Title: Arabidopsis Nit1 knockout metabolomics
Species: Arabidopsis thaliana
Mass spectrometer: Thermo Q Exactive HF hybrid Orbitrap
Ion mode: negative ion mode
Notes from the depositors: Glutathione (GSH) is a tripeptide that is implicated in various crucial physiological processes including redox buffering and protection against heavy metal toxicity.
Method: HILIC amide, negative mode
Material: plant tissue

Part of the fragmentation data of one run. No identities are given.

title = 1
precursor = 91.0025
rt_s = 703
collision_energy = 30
Mass  Height
51.558  100
END

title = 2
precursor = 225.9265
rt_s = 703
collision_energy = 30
Mass  Height
61.987  100
225.926  68
END

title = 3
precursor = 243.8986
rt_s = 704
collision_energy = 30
Mass  Height
61.987  100
103.919  15
105.924  5
149.912  7
151.916  8
195.906  4
197.906  53
213.916  5
215.920  18
243.900  47
END

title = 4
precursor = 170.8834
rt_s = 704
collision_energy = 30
Mass  Height
61.987  9
124.890  100
END

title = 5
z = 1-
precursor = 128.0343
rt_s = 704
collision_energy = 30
Mass  Height
51.888  2
53.993  2
100.499  2
128.034  100
END

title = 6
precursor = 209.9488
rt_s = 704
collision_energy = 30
Mass  Height
61.987  100
209.949  70
END

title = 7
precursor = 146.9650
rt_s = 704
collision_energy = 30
Mass  Height
61.987  100
87.924  3
102.948  8
END

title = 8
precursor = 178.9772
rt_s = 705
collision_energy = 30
Mass  Height
90.997  30
104.927  21
134.987  100
150.953  7
158.951  4
178.977  28
END

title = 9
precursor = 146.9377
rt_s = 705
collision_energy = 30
Mass  Height
61.987  100
102.948  6
END

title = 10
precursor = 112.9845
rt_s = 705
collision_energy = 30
Mass  Height
50.672  68
54.534  77
65.506  81
68.994  100
94.962  75
108.209  89
END

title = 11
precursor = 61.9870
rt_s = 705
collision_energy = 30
Mass  Height
61.987  100
END

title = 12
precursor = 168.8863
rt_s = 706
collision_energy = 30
Mass  Height
61.987  10
122.893  100
END

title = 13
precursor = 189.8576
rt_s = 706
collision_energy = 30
Mass  Height
61.987  16
143.864  100
161.875  47
189.858  15
END

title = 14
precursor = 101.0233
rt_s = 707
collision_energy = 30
Mass  Height
57.033  26
59.013  98
73.028  98
101.023  100
END

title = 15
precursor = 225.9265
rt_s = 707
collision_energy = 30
Mass  Height
61.987  100
225.927  66
END

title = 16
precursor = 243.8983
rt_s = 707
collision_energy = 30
Mass  Height
61.987  100
103.919  15
105.924  5
149.912  7
151.917  8
195.906  3
197.906  47
213.917  4
215.920  18
243.899  39
END

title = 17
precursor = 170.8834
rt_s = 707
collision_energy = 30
Mass  Height
61.987  9
124.890  100
END

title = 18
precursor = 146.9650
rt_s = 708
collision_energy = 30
Mass  Height
61.987  100
102.948  6
END

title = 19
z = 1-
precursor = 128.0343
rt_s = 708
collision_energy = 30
Mass  Height
57.107  2
73.635  2
109.455  2
128.034  100
END

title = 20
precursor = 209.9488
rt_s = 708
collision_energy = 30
Mass  Height
61.987  100
209.949  74
END

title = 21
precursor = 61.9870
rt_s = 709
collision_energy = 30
Mass  Height
61.987  100
END

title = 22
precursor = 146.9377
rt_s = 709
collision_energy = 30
Mass  Height
61.987  100
102.948  6
END

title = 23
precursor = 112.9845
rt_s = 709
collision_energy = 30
Mass  Height
51.215  89
53.372  92
57.030  92
69.052  89
76.001  100
83.150  88
END

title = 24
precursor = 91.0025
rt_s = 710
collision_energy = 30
Mass  Height
91.029  100
END

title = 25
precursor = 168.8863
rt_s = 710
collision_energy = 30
Mass  Height
61.987  10
122.893  100
END

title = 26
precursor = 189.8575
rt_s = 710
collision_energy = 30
Mass  Height
61.987  16
143.864  100
161.875  48
189.858  13
END

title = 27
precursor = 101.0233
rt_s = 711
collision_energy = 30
Mass  Height
53.014  18
59.012  73
73.028  100
101.023  75
END

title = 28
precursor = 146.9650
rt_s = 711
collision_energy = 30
Mass  Height
61.987  100
102.947  4
END

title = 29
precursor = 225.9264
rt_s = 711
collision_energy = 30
Mass  Height
61.987  100
225.927  62
END

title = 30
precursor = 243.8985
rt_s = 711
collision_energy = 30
Mass  Height
61.987  100
103.919  14
105.924  5
149.912  8
151.917  9
197.906  47
213.916  4
215.920  17
243.900  43
END

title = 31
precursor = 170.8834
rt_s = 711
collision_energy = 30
Mass  Height
61.987  9
124.890  100
END

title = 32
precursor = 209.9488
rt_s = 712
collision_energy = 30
Mass  Height
61.987  100
209.949  75
END

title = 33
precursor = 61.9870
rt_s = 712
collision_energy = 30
Mass  Height
61.987  100
END

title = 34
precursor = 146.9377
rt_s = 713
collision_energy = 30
Mass  Height
61.987  100
102.948  4
END

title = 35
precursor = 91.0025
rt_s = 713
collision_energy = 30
Mass  Height
65.980  100
END

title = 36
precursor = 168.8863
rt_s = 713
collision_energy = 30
Mass  Height
61.987  9
122.893  100
END

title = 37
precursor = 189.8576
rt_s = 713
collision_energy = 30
Mass  Height
61.987  15
143.864  100
161.875  46
189.857  15
END

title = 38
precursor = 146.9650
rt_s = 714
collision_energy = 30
Mass  Height
61.987  100
102.948  5
END

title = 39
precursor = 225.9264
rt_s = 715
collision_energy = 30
Mass  Height
61.987  100
225.927  66
END

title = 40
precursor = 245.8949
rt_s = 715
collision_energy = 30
Mass  Height
61.987  100
199.902  41
245.895  43
END

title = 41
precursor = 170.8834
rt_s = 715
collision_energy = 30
Mass  Height
61.987  9
124.890  100
END

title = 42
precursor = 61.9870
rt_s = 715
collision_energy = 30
Mass  Height
61.987  100
END

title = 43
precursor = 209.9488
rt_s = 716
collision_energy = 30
Mass  Height
61.987  100
209.949  76
END

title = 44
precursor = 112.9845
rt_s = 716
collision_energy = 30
Mass  Height
54.411  41
58.505  42
59.860  41
61.586  39
61.676  47
65.555  48
68.994  100
87.029  44
END

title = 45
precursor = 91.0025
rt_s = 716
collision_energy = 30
Mass  Height
61.745  89
64.274  100
END

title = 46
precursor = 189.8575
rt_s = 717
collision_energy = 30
Mass  Height
61.987  14
143.864  100
161.875  48
189.858  16
END

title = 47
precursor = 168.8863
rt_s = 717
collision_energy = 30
Mass  Height
61.987  9
122.893  100
END

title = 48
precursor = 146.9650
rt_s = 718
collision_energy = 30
Mass  Height
61.987  100
102.948  4
END

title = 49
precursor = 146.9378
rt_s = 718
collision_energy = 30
Mass  Height
61.987  100
102.948  3
END

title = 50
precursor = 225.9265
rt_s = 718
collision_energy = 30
Mass  Height
61.987  100
225.927  58
END

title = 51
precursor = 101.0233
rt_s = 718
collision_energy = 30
Mass  Height
59.013  35
73.028  100
85.057  25
101.023  90
END

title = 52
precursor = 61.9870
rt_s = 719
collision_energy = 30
Mass  Height
61.987  100
END

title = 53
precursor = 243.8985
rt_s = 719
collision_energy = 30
Mass  Height
61.987  100
103.919  15
105.924  5
149.912  7
151.916  9
195.906  4
197.906  49
213.916  5
215.920  17
243.899  45
END

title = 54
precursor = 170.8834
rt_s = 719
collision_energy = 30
Mass  Height
61.987  9
124.890  100
END

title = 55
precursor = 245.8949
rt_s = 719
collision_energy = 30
Mass  Height
61.987  100
199.901  35
245.895  45
END

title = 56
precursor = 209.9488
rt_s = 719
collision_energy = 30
Mass  Height
61.987  100
209.949  75
END

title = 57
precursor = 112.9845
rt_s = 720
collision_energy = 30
Mass  Height
76.389  98
80.052  100
END

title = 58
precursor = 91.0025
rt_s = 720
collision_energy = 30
Mass  Height
57.540  100
END

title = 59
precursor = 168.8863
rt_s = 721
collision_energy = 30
Mass  Height
61.987  10
122.893  100
END

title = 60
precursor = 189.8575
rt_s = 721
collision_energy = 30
Mass  Height
61.987  15
143.864  100
161.875  46
189.858  14
END

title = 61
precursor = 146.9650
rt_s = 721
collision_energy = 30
Mass  Height
61.987  100
102.948  4
END

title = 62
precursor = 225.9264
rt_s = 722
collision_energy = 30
Mass  Height
61.987  100
225.927  61
END

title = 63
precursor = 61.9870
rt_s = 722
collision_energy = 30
Mass  Height
61.987  100
END

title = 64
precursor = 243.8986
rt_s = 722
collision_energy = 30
Mass  Height
61.987  100
103.919  14
105.924  6
149.912  6
151.917  8
195.907  3
197.906  48
213.917  3
215.920  15
243.900  43
END

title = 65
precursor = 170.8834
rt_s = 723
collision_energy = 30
Mass  Height
61.987  9
124.890  100
END

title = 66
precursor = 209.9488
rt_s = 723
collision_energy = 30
Mass  Height
61.987  100
209.949  77
END

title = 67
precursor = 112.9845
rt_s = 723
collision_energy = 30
Mass  Height
68.433  100
78.608  90
99.907  96
END

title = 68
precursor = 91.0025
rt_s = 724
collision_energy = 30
Mass  Height
51.541  82
51.896  86
70.865  94
74.919  100
84.117  88
END

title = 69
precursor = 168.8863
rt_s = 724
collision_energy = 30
Mass  Height
61.987  10
122.893  100
END

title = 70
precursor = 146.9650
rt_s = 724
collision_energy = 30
Mass  Height
61.987  100
END

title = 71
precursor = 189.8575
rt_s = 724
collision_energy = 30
Mass  Height
61.987  15
143.864  100
161.875  47
189.858  14
END

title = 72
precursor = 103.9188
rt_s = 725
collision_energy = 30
Mass  Height
65.562  2
74.023  4
103.919  100
END

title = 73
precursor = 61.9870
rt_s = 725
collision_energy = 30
Mass  Height
61.987  100
END

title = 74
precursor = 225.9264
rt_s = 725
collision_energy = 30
Mass  Height
61.987  100
225.927  58
END

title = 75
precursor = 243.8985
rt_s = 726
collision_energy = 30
Mass  Height
61.987  100
103.919  11
105.924  5
149.912  6
151.916  7
195.905  3
197.906  49
213.916  4
215.920  16
243.900  39
END

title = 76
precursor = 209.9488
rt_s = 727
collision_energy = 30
Mass  Height
61.987  100
209.949  80
END

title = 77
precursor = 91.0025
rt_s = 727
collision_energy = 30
Mass  Height
60.994  88
67.348  100
73.358  92
79.123  99
79.776  84
END

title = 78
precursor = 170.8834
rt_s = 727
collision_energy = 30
Mass  Height
61.987  10
124.890  100
END

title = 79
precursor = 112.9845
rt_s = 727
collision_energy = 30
Mass  Height
50.063  81
55.069  96
59.915  97
60.064  85
63.888  77
68.000  88
77.021  78
80.976  92
84.113  100
97.857  87
100.125  91
END

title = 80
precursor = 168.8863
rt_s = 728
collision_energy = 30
Mass  Height
61.987  9
122.893  100
END

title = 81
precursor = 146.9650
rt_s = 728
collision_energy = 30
Mass  Height
61.987  100
END

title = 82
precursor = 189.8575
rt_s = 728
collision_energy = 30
Mass  Height
61.987  15
143.864  100
161.875  48
189.858  14
END

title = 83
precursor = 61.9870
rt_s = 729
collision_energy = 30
Mass  Height
61.987  100
END

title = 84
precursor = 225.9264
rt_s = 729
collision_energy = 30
Mass  Height
61.987  100
225.926  62
END

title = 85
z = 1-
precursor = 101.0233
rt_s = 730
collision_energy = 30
Mass  Height
59.012  31
72.071  13
73.028  100
81.910  16
101.023  62
END

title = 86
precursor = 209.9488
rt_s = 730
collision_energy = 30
Mass  Height
61.987  100
209.949  72
END

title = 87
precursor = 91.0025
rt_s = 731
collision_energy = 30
Mass  Height
54.671  88
66.820  100
78.340  98
85.610  97
86.922  95
END

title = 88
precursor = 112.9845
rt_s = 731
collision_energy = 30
Mass  Height
68.994  100
104.528  61
106.359  66
END

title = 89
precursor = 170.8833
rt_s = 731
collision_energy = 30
Mass  Height
61.987  9
124.890  100
END

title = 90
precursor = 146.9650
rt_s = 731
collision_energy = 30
Mass  Height
61.987  100
END

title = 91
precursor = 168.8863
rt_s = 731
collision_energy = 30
Mass  Height
61.987  9
122.893  100
END
